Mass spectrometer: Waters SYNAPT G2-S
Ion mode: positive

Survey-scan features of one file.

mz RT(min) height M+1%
453.203 9.04 1.8e3 -
519.177 9.04 9.3e2 -
650.389 9.08 1.4e3 -
236.928 9.08 9.0e2 -
178.123 9.10 1.1e3 -
231.251 9.14 1.1e3 -
581.253 9.16 1.2e3 -
388.250 9.16 1.0e3 -
604.348 9.16 8.7e2 -
234.906 9.19 3.6e3 -
269.186 9.19 1.5e3 -
334.335 9.19 7.2e2 -
453.207 9.21 2.4e3 -
140.002 9.21 1.4e3 -
585.285 9.21 1.3e3 -
432.278 9.21 1.3e3 -
191.022 9.23 5.8e3 -
242.948 9.23 1.1e3 -
437.311 9.23 1.0e3 -
131.002 9.26 4.7e3 -
234.904 9.26 3.4e3 -
294.844 9.26 1.0e3 -
332.875 9.26 8.7e2 -
272.861 9.28 1.5e3 -
694.417 9.28 1.1e3 -
673.336 9.28 1.0e3 -
716.429 9.28 9.7e2 -
256.889 9.30 1.6e3 -
581.254 9.30 1.3e3 -
692.401 9.30 9.4e2 -
200.989 9.31 1.6e3 -
214.954 9.31 1.3e3 -
236.927 9.31 1.0e3 -
176.961 9.31 8.9e2 -
212.237 9.35 5.3e3 -
256.963 9.35 3.7e3 -
238.944 9.35 1.8e3 -
219.174 9.35 1.3e3 -
182.987 9.35 9.6e2 -
349.181 9.36 1.3e3 -
177.958 9.38 4.2e3 -
118.921 9.38 1.6e3 -
158.978 9.38 9.3e2 -
228.977 9.40 3.6e3 -
562.338 9.40 1.2e3 -
375.096 9.40 1.2e3 -
604.348 9.40 1.1e3 -
210.123 9.40 9.9e2 -
606.365 9.43 1.3e3 -
231.251 9.43 9.4e2 -
560.322 9.43 8.7e2 -
104.107 9.45 8.3e2 -
182.987 9.48 1.2e3 -
717.362 9.48 8.2e2 -
213.004 9.50 8.5e2 -
234.907 9.51 3.1e3 -
256.887 9.51 1.6e3 -
415.251 9.51 1.5e3 -
410.283 9.51 8.7e2 -
537.226 9.53 1.1e3 -
675.191 9.55 1.9e3 -
228.089 9.56 1.6e3 -
437.309 9.56 9.9e2 -
628.878 9.60 9.0e2 -
236.926 9.60 8.4e2 -
629.310 9.62 1.1e3 -
272.861 9.65 1.1e3 -
176.961 9.65 9.9e2 -
437.228 9.67 9.8e2 -
393.205 9.68 9.4e2 -
652.405 9.72 1.2e3 -
606.366 9.72 1.1e3 -
560.323 9.72 1.0e3 -
608.380 9.74 1.3e3 -
581.252 9.74 1.2e3 -
794.715 9.75 1.3e3 -
551.496 9.75 1.1e3 -
523.467 9.77 1.3e3 -
822.748 9.79 1.7e3 -
625.279 9.79 1.3e3 -
796.730 9.82 2.2e3 -
310.211 9.82 1.9e3 -
676.199 9.82 1.5e3 -
272.257 9.83 5.4e3 -
541.256 9.83 2.0e3 -
628.376 9.83 1.7e3 -
156.042 9.85 3.5e3 -
399.249 9.85 2.2e3 -
338.243 9.85 1.9e3 -
371.324 9.85 1.5e3 -
241.235 9.85 1.2e3 -
437.310 9.87 4.7e3 -
300.288 9.87 4.2e3 -
499.103 9.87 3.7e3 -
268.263 9.87 3.1e3 -
160.901 9.87 2.0e3 -
328.319 9.87 2.0e3 -
672.402 9.87 1.4e3 -
1078.804 9.88 3.6e3 -
121.040 9.88 3.5e3 -
